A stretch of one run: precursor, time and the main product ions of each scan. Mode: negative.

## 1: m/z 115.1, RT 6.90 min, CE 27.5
# m/z, Intensität (%)
70.9, 2
97.0, 1
115.0, 100

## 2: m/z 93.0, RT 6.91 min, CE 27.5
# m/z, Intensität (%)
92.9, 100

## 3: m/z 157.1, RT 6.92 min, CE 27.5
# m/z, Intensität (%)
111.2, 2
112.1, 1
113.0, 8
128.0, 1
138.9, 3
157.1, 100

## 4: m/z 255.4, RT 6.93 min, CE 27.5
# m/z, Intensität (%)
180.9, 9
210.8, 20
228.2, 7
233.3, 17
236.4, 30
237.1, 100
238.0, 13
246.1, 12
246.9, 9
255.0, 41

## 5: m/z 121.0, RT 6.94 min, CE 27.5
# m/z, Intensität (%)
77.0, 4
93.1, 1
121.0, 100

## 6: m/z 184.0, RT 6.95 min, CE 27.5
# m/z, Intensität (%)
69.0, 12
89.0, 29
125.1, 5
139.2, 43
140.1, 5
141.0, 9
153.1, 5
155.2, 5
164.9, 100
166.1, 5

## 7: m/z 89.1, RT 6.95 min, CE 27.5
# m/z, Intensität (%)
88.0, 9
88.9, 100

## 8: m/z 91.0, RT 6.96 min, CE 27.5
# m/z, Intensität (%)
59.0, 4
71.1, 7
89.1, 3
90.9, 100

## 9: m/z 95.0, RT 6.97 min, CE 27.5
# m/z, Intensität (%)
94.0, 11
95.0, 100

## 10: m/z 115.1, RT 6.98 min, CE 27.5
# m/z, Intensität (%)
71.1, 1
86.0, 1
97.0, 1
114.9, 100

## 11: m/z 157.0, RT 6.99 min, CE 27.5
# m/z, Intensität (%)
84.9, 1
101.0, 1
111.0, 1
112.0, 1
113.1, 8
128.0, 1
138.2, 1
139.0, 4
157.0, 100

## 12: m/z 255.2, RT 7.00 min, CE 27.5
# m/z, Intensität (%)
211.0, 17
233.9, 4
236.0, 9
237.0, 100
240.2, 5
246.1, 26
246.9, 14
255.2, 28

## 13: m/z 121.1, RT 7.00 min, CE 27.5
# m/z, Intensität (%)
77.1, 5
92.9, 1
121.0, 100

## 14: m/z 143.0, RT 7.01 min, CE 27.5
# m/z, Intensität (%)
58.9, 1
87.0, 1
96.9, 2
98.8, 3
113.9, 2
125.0, 5
143.1, 100

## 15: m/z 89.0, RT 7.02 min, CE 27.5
# m/z, Intensität (%)
88.9, 100

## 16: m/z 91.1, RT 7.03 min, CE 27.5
# m/z, Intensität (%)
58.9, 6
70.9, 6
89.0, 3
91.0, 100

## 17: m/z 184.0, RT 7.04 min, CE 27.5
# m/z, Intensität (%)
68.9, 14
89.0, 41
123.1, 11
124.9, 23
139.0, 89
140.1, 19
140.9, 45
153.0, 24
165.0, 100
166.0, 22

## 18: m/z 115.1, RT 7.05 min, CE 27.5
# m/z, Intensität (%)
71.0, 2
97.1, 1
115.0, 100

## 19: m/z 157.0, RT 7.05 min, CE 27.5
# m/z, Intensität (%)
100.8, 1
111.0, 2
112.1, 3
113.0, 7
114.2, 1
127.1, 1
128.1, 1
138.3, 2
139.1, 7
157.1, 100

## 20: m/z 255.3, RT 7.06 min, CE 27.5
# m/z, Intensität (%)
210.5, 10
211.5, 7
212.2, 4
227.4, 6
236.0, 18
237.0, 100
237.9, 30
245.6, 13
247.1, 4
255.2, 45

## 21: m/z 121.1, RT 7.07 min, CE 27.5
# m/z, Intensität (%)
76.8, 4
120.9, 100

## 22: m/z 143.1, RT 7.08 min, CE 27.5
# m/z, Intensität (%)
99.0, 5
114.1, 2
123.9, 2
125.0, 3
143.1, 100

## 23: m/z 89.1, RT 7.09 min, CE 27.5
# m/z, Intensität (%)
88.2, 6
89.0, 100

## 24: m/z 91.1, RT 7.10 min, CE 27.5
# m/z, Intensität (%)
59.0, 4
71.0, 7
89.0, 4
90.9, 100

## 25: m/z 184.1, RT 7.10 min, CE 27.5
# m/z, Intensität (%)
68.9, 16
88.9, 35
101.1, 11
109.1, 17
136.8, 10
138.2, 12
139.1, 94
140.1, 25
141.2, 44
165.0, 100

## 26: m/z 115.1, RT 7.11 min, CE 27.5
# m/z, Intensität (%)
71.0, 2
114.9, 100

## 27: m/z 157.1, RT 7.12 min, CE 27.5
# m/z, Intensität (%)
100.9, 1
111.2, 1
112.1, 1
112.8, 5
113.7, 2
139.1, 6
157.1, 100

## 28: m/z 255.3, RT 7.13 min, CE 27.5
# m/z, Intensität (%)
197.1, 4
209.2, 5
210.8, 16
231.8, 5
235.8, 27
236.9, 100
245.2, 6
246.0, 19
247.0, 15
255.2, 33

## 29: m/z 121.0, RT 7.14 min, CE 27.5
# m/z, Intensität (%)
77.1, 4
121.0, 100

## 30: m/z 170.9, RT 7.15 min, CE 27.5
# m/z, Intensität (%)
98.6, 2
111.2, 1
112.7, 2
125.1, 2
126.1, 3
127.1, 20
144.0, 2
152.0, 3
153.1, 12
171.0, 100

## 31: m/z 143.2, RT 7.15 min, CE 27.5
# m/z, Intensität (%)
71.1, 1
81.0, 1
87.2, 1
98.0, 1
98.9, 4
114.0, 3
124.1, 1
125.0, 4
143.1, 100

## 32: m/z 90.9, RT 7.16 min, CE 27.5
# m/z, Intensität (%)
59.0, 5
70.9, 7
89.0, 3
91.0, 100

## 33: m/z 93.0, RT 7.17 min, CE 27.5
# m/z, Intensität (%)
92.0, 2
92.9, 100

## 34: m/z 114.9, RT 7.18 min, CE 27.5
# m/z, Intensität (%)
70.9, 1
97.0, 1
114.9, 100

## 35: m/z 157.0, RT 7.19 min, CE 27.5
# m/z, Intensität (%)
95.0, 1
97.9, 1
113.0, 6
127.9, 1
139.1, 3
157.0, 100

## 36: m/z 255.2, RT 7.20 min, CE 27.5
# m/z, Intensität (%)
192.1, 4
193.3, 5
197.1, 10
209.2, 4
210.8, 25
236.1, 35
236.9, 100
238.1, 5
246.0, 23
255.1, 26

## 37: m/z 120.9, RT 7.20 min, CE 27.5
# m/z, Intensität (%)
77.0, 5
121.0, 100

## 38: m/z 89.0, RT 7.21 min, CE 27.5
# m/z, Intensität (%)
88.0, 4
88.9, 100

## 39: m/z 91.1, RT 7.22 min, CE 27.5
# m/z, Intensität (%)
58.9, 5
70.9, 5
89.0, 4
91.0, 100

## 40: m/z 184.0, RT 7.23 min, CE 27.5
# m/z, Intensität (%)
89.0, 36
100.9, 7
109.0, 7
124.9, 19
139.1, 63
140.2, 26
141.1, 25
151.1, 8
165.0, 100
166.2, 13

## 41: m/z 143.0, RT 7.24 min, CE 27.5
# m/z, Intensität (%)
80.9, 1
99.1, 3
114.0, 1
115.1, 1
123.9, 2
125.0, 3
143.0, 100

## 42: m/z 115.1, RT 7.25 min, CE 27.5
# m/z, Intensität (%)
71.0, 1
97.1, 1
114.9, 100

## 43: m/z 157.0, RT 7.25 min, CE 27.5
# m/z, Intensität (%)
111.1, 2
112.5, 3
113.1, 8
127.0, 1
129.0, 1
137.9, 1
138.9, 9
140.8, 1
157.1, 100

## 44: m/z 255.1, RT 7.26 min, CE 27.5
# m/z, Intensität (%)
141.2, 5
210.9, 6
224.2, 4
236.8, 100
237.7, 8
241.0, 8
245.0, 7
245.9, 40
246.5, 9
254.7, 7

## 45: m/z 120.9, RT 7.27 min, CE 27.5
# m/z, Intensität (%)
76.9, 5
93.1, 1
120.9, 100

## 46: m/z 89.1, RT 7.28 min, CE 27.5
# m/z, Intensität (%)
88.2, 13
88.9, 100

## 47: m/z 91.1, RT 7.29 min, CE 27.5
# m/z, Intensität (%)
59.0, 4
70.9, 7
89.0, 4
90.9, 100

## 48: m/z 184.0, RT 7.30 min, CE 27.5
# m/z, Intensität (%)
68.8, 8
89.0, 19
101.1, 9
109.1, 10
139.0, 72
140.0, 10
141.1, 10
155.1, 7
165.0, 100
166.9, 7

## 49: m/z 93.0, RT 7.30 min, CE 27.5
# m/z, Intensität (%)
93.0, 100

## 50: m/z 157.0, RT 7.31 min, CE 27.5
# m/z, Intensität (%)
58.9, 1
71.0, 1
85.0, 1
87.0, 1
100.9, 1
102.0, 1
113.0, 10
139.0, 7
157.0, 100

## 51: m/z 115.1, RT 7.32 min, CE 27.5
# m/z, Intensität (%)
58.9, 1
97.0, 2
115.0, 100

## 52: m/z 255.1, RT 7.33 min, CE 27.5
# m/z, Intensität (%)
112.7, 6
167.1, 9
180.0, 7
210.9, 24
233.9, 13
236.4, 29
237.1, 100
238.0, 7
245.7, 10
255.0, 25

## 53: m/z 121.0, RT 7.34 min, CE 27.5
# m/z, Intensität (%)
76.9, 4
93.0, 1
121.0, 100

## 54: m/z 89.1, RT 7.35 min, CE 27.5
# m/z, Intensität (%)
88.4, 27
89.0, 100

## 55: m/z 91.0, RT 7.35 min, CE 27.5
# m/z, Intensität (%)
59.0, 6
70.9, 9
75.0, 1
89.1, 2
90.9, 100

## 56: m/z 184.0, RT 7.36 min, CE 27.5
# m/z, Intensität (%)
69.0, 12
83.2, 7
89.0, 37
124.9, 8
139.1, 100
140.1, 13
140.9, 17
155.0, 19
156.2, 11
165.1, 82

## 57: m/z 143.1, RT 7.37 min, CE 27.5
# m/z, Intensität (%)
98.1, 2
99.0, 5
114.2, 1
125.1, 5
143.0, 100

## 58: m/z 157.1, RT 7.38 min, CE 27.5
# m/z, Intensität (%)
98.2, 1
99.0, 1
111.5, 1
113.0, 7
138.7, 7
157.1, 100

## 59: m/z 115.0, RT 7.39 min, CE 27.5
# m/z, Intensität (%)
70.9, 2
96.8, 1
115.0, 100

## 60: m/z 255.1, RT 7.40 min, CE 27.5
# m/z, Intensität (%)
191.9, 7
195.2, 3
210.9, 3
225.0, 8
236.8, 100
238.7, 7
240.1, 3
245.3, 21
246.1, 6
255.0, 33

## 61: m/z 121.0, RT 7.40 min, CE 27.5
# m/z, Intensität (%)
77.1, 4
121.0, 100

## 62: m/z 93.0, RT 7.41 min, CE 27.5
# m/z, Intensität (%)
92.9, 100

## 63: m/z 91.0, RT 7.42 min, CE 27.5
# m/z, Intensität (%)
59.0, 3
70.9, 6
89.0, 3
90.9, 100

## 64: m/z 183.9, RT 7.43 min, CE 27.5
# m/z, Intensität (%)
88.9, 45
96.9, 8
100.8, 11
109.2, 12
137.0, 12
139.0, 93
154.1, 5
155.0, 8
165.0, 100
166.1, 37

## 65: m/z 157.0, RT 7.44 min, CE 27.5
# m/z, Intensität (%)
85.0, 1
95.0, 1
99.9, 1
100.8, 2
112.4, 1
113.1, 6
138.2, 2
139.1, 4
157.1, 100

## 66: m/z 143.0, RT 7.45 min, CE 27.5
# m/z, Intensität (%)
58.9, 1
80.9, 2
83.0, 1
87.0, 1
97.0, 1
99.1, 4
114.1, 1
125.0, 3
143.1, 100

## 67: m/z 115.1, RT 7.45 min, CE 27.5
# m/z, Intensität (%)
71.0, 3
96.8, 1
115.0, 100

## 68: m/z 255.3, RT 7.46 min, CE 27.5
# m/z, Intensität (%)
112.6, 7
193.0, 4
206.9, 8
211.0, 10
236.0, 15
236.8, 100
237.9, 9
245.9, 7
246.8, 6
255.3, 21

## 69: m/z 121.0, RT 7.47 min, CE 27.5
# m/z, Intensität (%)
77.0, 4
93.0, 1
121.0, 100

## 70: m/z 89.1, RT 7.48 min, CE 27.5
# m/z, Intensität (%)
88.0, 11
88.9, 100

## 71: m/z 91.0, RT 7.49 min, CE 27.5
# m/z, Intensität (%)
59.0, 5
71.0, 6
88.9, 3
91.0, 100

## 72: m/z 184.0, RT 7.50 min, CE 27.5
# m/z, Intensität (%)
68.9, 11
72.9, 6
89.0, 43
101.1, 14
109.1, 24
123.1, 7
139.0, 99
141.1, 8
155.1, 10
164.9, 100

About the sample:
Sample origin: Rattus norvegicus
Mass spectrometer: Thermo Q Exactive Orbitrap
Preparation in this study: Brain hemisphere flash frozen in liquid nitrogen; reversed phase ACE Excel 2 C18-PFP column (100 x 2.1 mm, 2 um); Thermo Q Exactive Orbitrap, positive and negative modes.
Run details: material: brain tissue; method: negative mode, reversed phase C18-PFP; chromatography: Reversed phase; ACE Excel 2 C18-PFP (100 x 2.1mm, 2um)
Study: Cocaine administration and withdrawal
Accession: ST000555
